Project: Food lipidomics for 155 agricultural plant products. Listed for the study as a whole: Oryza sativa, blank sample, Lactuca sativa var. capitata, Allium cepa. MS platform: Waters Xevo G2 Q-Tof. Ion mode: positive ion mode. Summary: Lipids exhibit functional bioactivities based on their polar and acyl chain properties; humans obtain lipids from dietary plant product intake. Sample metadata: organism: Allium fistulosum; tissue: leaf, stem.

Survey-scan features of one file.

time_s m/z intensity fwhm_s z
400 545.573 3.5e2 3 -
400 829.722 3.3e2 2 -
400 929.806 3.0e2 2 -
401 190.960 6.8e2 3 -
401 1463.990 5.2e2 1 -
401 167.037 4.1e2 7 -
401 642.563 3.4e2 2 -
401 749.626 1.1e3 6 -
401 147.932 1.1e3 5 -
401 929.629 5.8e2 3 -
401 928.784 3.6e2 1 -
401 751.622 3.2e2 6 -
401 871.707 8.1e2 3 -
401 910.758 5.7e2 1 -
401 759.558 4.8e2 2 1
401 856.681 4.5e2 2 -
401 627.550 3.9e2 2 -
401 697.479 3.6e2 2 -
401 730.669 2.8e2 2 -
401 892.706 6.8e2 3 -
401 872.724 5.2e2 2 -
401 171.150 4.1e2 6 -
401 907.508 3.3e2 3 -
401 783.557 3.1e2 3 -
401 1462.991 2.9e2 3 -
402 688.509 3.7e2 6 -
402 605.589 3.5e2 3 -
402 750.633 8.2e2 8 -
402 338.342 5.9e2 2 -
402 780.553 4.9e2 4 -
402 885.734 3.2e2 2 -
402 1063.802 3.1e2 3 -
402 899.725 3.0e2 2 -
402 873.594 1.2e3 3 -
402 633.572 5.5e2 2 -
402 1138.561 4.0e2 1 -
402 873.729 4.0e2 2 -
402 852.643 3.3e2 3 -
402 720.653 1.2e3 4 1
402 851.597 6.8e2 3 -
402 553.438 5.4e2 2 -
402 622.612 4.5e2 4 -
402 632.581 3.9e2 7 -
402 689.486 2.7e2 5 -
403 690.506 4.7e2 4 -
403 912.752 4.6e2 3 -
403 759.582 4.1e2 3 -
403 851.630 1.2e3 4 -
403 852.615 5.1e2 3 1
403 871.687 4.5e2 5 -
403 552.447 2.7e2 2 -
403 1058.813 8.0e2 3 1
403 756.557 4.1e2 8 -
403 338.330 2.9e2 4 -
403 1200.912 2.6e2 5 -
404 870.699 7.1e2 8 -
404 535.438 3.6e2 2 -
404 890.781 3.4e2 9 -
405 558.523 1.2e3 7 1
405 129.103 4.8e2 15 -
405 845.719 4.5e2 6 -
406 809.517 4.9e2 8 -
407 722.650 5.4e2 5 -
407 892.540 5.3e2 9 -
407 858.679 4.5e2 7 -
407 710.479 3.8e2 8 -
407 714.495 3.6e2 5 -
407 134.061 3.4e2 5 -
407 950.409 3.1e2 5 -
408 149.133 9.1e2 6 -
408 709.666 8.2e2 6 1
408 189.163 7.5e2 5 -
408 688.496 6.7e2 7 -
408 409.377 6.0e2 8 -
408 279.162 4.8e2 10 -
408 902.966 4.4e2 6 -
408 429.373 4.4e2 6 -
408 844.724 4.2e2 7 -
408 595.485 3.4e2 11 -
408 167.035 3.3e2 12 -
409 873.585 1.0e3 12 -
409 749.621 1.0e3 9 -
409 217.193 5.8e2 7 -
409 259.243 4.5e2 6 -
409 632.596 4.5e2 7 -
409 437.490 3.9e2 7 -
409 1447.953 2.7e2 9 -
410 1034.821 1.0e3 7 -
410 648.631 9.9e2 6 -
410 657.622 8.2e2 6 1
410 690.515 6.4e2 13 -
410 614.542 6.1e2 7 -
410 674.647 5.6e2 9 -
410 1036.836 3.3e2 6 -
410 1010.819 3.2e2 5 -
410 209.078 3.2e2 6 -
410 437.465 3.0e2 11 -
410 171.155 2.7e2 9 -
412 922.677 1.4e3 4 -
412 296.256 1.0e3 5 -
412 867.664 6.6e2 5 -
412 1467.011 5.7e2 8 -
412 747.607 5.7e2 6 -
412 392.287 4.8e2 10 -
412 800.715 4.0e2 4 -
412 557.534 3.9e2 5 -
412 587.567 3.8e2 6 -
413 486.770 7.5e2 5 2
413 894.528 5.9e2 8 -
413 207.158 3.9e2 6 -
413 973.535 3.4e2 5 -
413 813.665 3.2e2 4 -
414 485.765 1.1e3 3 -
414 552.427 4.7e2 8 -
414 582.589 4.4e2 5 -
414 867.625 1.1e3 5 1
414 886.754 1.1e3 2 1
414 970.514 8.2e2 4 -
414 171.150 6.9e2 5 -
414 1011.870 5.7e2 4 -
414 1052.898 5.7e2 2 -
414 591.615 4.5e2 3 -
414 338.345 3.9e2 14 -
414 341.324 2.9e2 10 -
415 700.652 4.4e2 4 -
415 893.569 4.3e2 4 -
415 712.494 3.7e2 6 -
415 608.632 3.6e2 5 -
416 391.288 1.2e3 2 -
416 759.572 5.3e2 10 -
416 976.832 4.8e2 4 -
416 296.265 4.4e2 2 -
416 613.562 4.1e2 3 -
416 908.527 3.8e2 11 -
416 714.510 9.2e2 7 -
416 1466.011 7.3e2 4 -
416 580.464 4.8e2 6 -
416 550.422 3.2e2 3 -
416 563.571 5.9e2 2 -
416 913.772 5.9e2 2 -
416 535.440 5.6e2 5 -
416 867.644 3.7e2 2 -
416 129.107 3.1e2 4 -
416 606.594 3.0e2 2 -
416 609.631 2.7e2 5 -
416 758.567 1.4e3 8 -
416 749.615 7.9e2 2 -
416 887.740 4.3e2 5 -
416 895.553 4.1e2 19 -
416 922.705 3.8e2 1 -
416 860.645 3.6e2 5 -
417 614.600 9.2e2 3 -
417 581.587 8.7e2 3 -
417 649.589 2.7e2 2 -
417 892.535 6.9e2 8 -
417 607.596 6.0e2 4 -
417 660.579 3.5e2 2 -
417 714.497 3.1e2 2 -
417 873.575 8.0e2 1 -
417 188.960 7.5e2 6 -
417 607.605 5.9e2 2 -
417 1051.874 4.7e2 2 -
417 884.719 4.2e2 8 -
417 715.511 3.2e2 2 -
417 1063.830 2.8e2 2 -
417 758.581 7.5e2 7 -
417 1464.999 6.5e2 9 1
417 690.500 5.2e2 2 -
417 624.623 4.9e2 3 -
417 711.469 4.0e2 2 -
417 1013.880 2.7e2 1 -
418 912.763 7.0e2 2 -
418 1012.861 6.0e2 2 -
418 167.034 4.8e2 8 -
418 765.616 4.4e2 4 -
418 846.293 5.9e2 7 -
418 553.428 3.5e2 2 -
418 609.524 2.8e2 5 -
418 203.179 2.6e2 2 -
418 595.484 5.9e2 2 -
418 783.556 5.1e2 2 -
418 860.664 4.4e2 2 -
418 118.088 4.2e2 12 -
418 573.488 2.9e2 7 -
418 1011.849 1.2e3 12 -
418 894.543 6.7e2 6 -
418 580.458 5.1e2 7 -
418 170.132 4.6e2 3 -
418 710.475 3.9e2 6 -
419 643.561 1.3e3 4 1
419 746.510 9.2e2 5 -
419 654.554 4.6e2 4 -
419 899.743 4.4e2 5 -
419 716.514 4.3e2 4 -
419 689.474 2.7e2 3 -
420 727.621 1.3e3 5 -
420 697.630 6.5e2 6 -
420 622.621 4.4e2 4 -
420 750.716 4.2e2 5 -
420 337.279 3.9e2 4 -
420 784.581 3.4e2 4 -
420 805.539 2.6e2 8 -
420 425.400 5.5e2 4 -
420 241.202 3.8e2 5 -
420 763.681 2.8e2 5 -
420 135.118 2.6e2 13 -
421 780.564 6.0e2 5 -
421 191.182 5.5e2 11 -
421 657.661 5.5e2 4 -
421 725.694 5.4e2 5 -
421 792.618 4.7e2 5 -
421 783.581 3.8e2 5 -
422 595.478 6.3e2 4 1
422 580.471 5.8e2 5 -
422 415.429 5.6e2 5 -
422 149.133 4.7e2 5 -
422 189.167 3.8e2 3 -
422 575.503 3.1e2 14 -
423 536.431 1.2e3 8 -
423 712.650 5.2e2 6 -
423 688.646 4.4e2 4 -
424 743.543 1.0e3 6 -
424 482.530 8.4e2 3 -
424 190.959 6.5e2 10 -
424 617.553 4.9e2 6 -
424 759.576 4.3e2 3 -
424 907.516 4.1e2 5 -
424 901.528 9.4e2 8 1
424 687.609 6.0e2 7 -
424 392.291 5.4e2 3 -
424 465.504 4.7e2 4 -
425 129.103 4.0e2 15 -
426 699.596 1.3e3 3 -
426 660.628 1.3e3 8 -
426 855.734 1.2e3 7 1
426 641.618 6.0e2 7 -
426 671.472 4.8e2 8 -
426 789.580 4.3e2 8 -
426 614.619 3.5e2 7 -
426 716.521 3.5e2 7 -
426 693.436 3.3e2 9 -
426 616.622 3.1e2 7 -
426 733.725 2.6e2 6 -
427 170.129 1.4e3 12 -
427 808.693 1.1e3 6 -
427 888.764 9.6e2 12 1
427 903.532 8.8e2 6 1
427 601.498 8.6e2 6 -
427 893.548 7.8e2 17 -
427 395.292 7.4e2 7 -
427 177.164 5.4e2 8 -
427 690.523 4.7e2 11 -
427 543.507 4.6e2 7 -
427 738.687 4.6e2 5 -
427 1450.988 4.5e2 12 -
427 715.522 3.6e2 11 -
428 1450.003 8.9e2 9 -
428 205.195 5.8e2 5 -
428 862.548 5.3e2 7 -
428 217.197 4.1e2 11 -
428 468.507 4.0e2 7 -
428 689.504 3.8e2 8 -
428 163.148 3.8e2 6 -
430 391.285 1.4e3 19 -
430 809.681 7.2e2 7 -
430 966.824 5.2e2 6 -
430 1076.859 4.3e2 7 -
430 896.701 3.9e2 5 -
430 1081.914 3.4e2 5 -
431 758.567 8.4e2 16 -
431 806.731 5.1e2 5 -
431 873.793 4.5e2 8 -
431 635.620 4.3e2 8 -
431 188.965 3.3e2 7 -
431 617.607 2.9e2 6 -
432 397.382 1.0e3 8 -
432 298.273 9.6e2 6 -
432 624.634 7.7e2 6 1
432 552.425 5.3e2 10 -
432 1472.968 3.4e2 8 -
432 1065.860 3.0e2 2 -
432 872.656 2.7e2 11 -
432 279.233 2.6e2 3 -
433 872.767 1.1e3 6 1
433 338.343 6.7e2 4 -
433 395.366 5.9e2 10 -
433 171.146 3.8e2 7 -
433 786.588 3.6e2 9 -
433 889.754 2.7e2 3 -
433 894.522 7.1e2 2 -
433 852.705 5.4e2 3 -
433 675.584 3.5e2 3 -
434 872.782 6.6e2 4 -
434 1010.858 6.0e2 2 1
434 841.710 5.8e2 4 -
434 879.727 3.9e2 2 -
434 595.481 9.6e2 12 -
434 887.693 8.0e2 2 -
434 149.028 4.3e2 2 -
434 714.524 3.8e2 4 -
434 878.705 2.8e2 5 -
434 840.718 9.8e2 2 -
434 652.412 7.2e2 3 -
434 698.669 6.7e2 4 -
434 975.602 6.3e2 1 -
434 607.596 6.1e2 2 -
434 737.689 5.3e2 4 -
434 972.649 4.4e2 4 -
434 915.786 4.0e2 3 -
434 784.569 3.5e2 4 -
434 870.669 3.1e2 4 -
435 972.599 1.2e3 3 -
435 587.550 7.9e2 4 -
435 980.264 4.6e2 2 -
435 546.525 3.6e2 4 1
435 881.714 8.9e2 5 -
435 840.696 7.7e2 2 -
435 736.672 7.1e2 2 -
435 966.832 6.5e2 3 1
435 888.679 6.1e2 2 -
435 596.482 4.1e2 4 -
435 392.287 3.7e2 4 -
435 782.535 2.7e2 2 -
436 698.660 6.7e2 5 -
436 862.619 6.5e2 2 1
436 893.544 6.2e2 4 -
436 714.647 5.9e2 4 -
436 881.754 3.8e2 3 -
436 562.542 3.7e2 4 -
436 914.756 3.3e2 2 -
436 1107.925 1.1e3 3 1
436 688.492 9.3e2 26 1
436 881.730 8.0e2 5 -
436 1449.983 7.0e2 3 -
436 338.348 5.0e2 2 -
436 167.035 3.3e2 3 -
436 451.485 2.9e2 1 -
436 1090.895 1.5e3 2 -
436 698.674 7.4e2 2 1
436 543.501 6.5e2 7 -
436 922.758 3.1e2 2 -
436 756.562 3.1e2 7 -
436 840.687 6.5e2 3 -
436 543.486 5.3e2 4 -
436 982.276 4.0e2 2 -
436 588.565 3.5e2 1 -
437 948.779 7.9e2 5 -
437 873.572 5.9e2 2 -
437 625.634 3.7e2 4 -
437 190.949 3.6e2 3 -
437 544.497 3.1e2 14 -
437 149.023 8.7e2 4 -
437 980.279 5.1e2 2 -
437 862.604 3.6e2 2 -
437 1108.900 7.6e2 2 -
437 782.571 6.4e2 5 -
437 949.796 5.3e2 4 -
437 884.726 4.7e2 1 -
437 1470.012 4.5e2 3 -
437 699.673 3.6e2 3 -
437 841.724 2.7e2 2 -
437 624.635 1.0e3 3 -
437 659.630 7.1e2 3 1
437 890.720 5.7e2 3 -
437 677.673 4.1e2 3 -
437 687.643 3.7e2 4 -
438 507.564 3.9e2 3 -
438 710.472 3.3e2 6 -
438 715.512 2.8e2 3 -
438 1108.912 9.1e2 2 -
438 663.620 5.5e2 4 -
438 652.405 4.7e2 3 -
438 167.033 4.3e2 4 -
438 889.777 3.9e2 3 1
438 895.563 2.9e2 1 -
438 1468.010 1.0e3 3 1
438 1112.852 6.6e2 4 1
438 480.524 3.6e2 4 -
438 118.088 2.7e2 4 -
439 760.588 3.7e2 3 -
439 892.728 3.7e2 3 -
439 111.091 3.2e2 4 -
439 740.681 2.8e2 2 -
439 857.527 2.7e2 3 -
439 867.728 7.6e2 3 -
439 681.700 6.4e2 4 -
439 479.519 6.1e2 5 -
439 716.542 4.1e2 3 -
439 903.791 3.0e2 2 -
439 888.792 2.9e2 3 -
439 676.661 9.7e2 3 1
439 1450.993 4.1e2 3 -
439 624.625 3.3e2 2 -
439 1078.887 3.2e2 1 1
439 893.516 3.0e2 2 -
439 890.045 2.8e2 2 -
440 1107.907 1.3e3 5 -
440 688.493 6.1e2 2 -
440 636.642 4.5e2 2 -
440 129.103 3.9e2 3 -
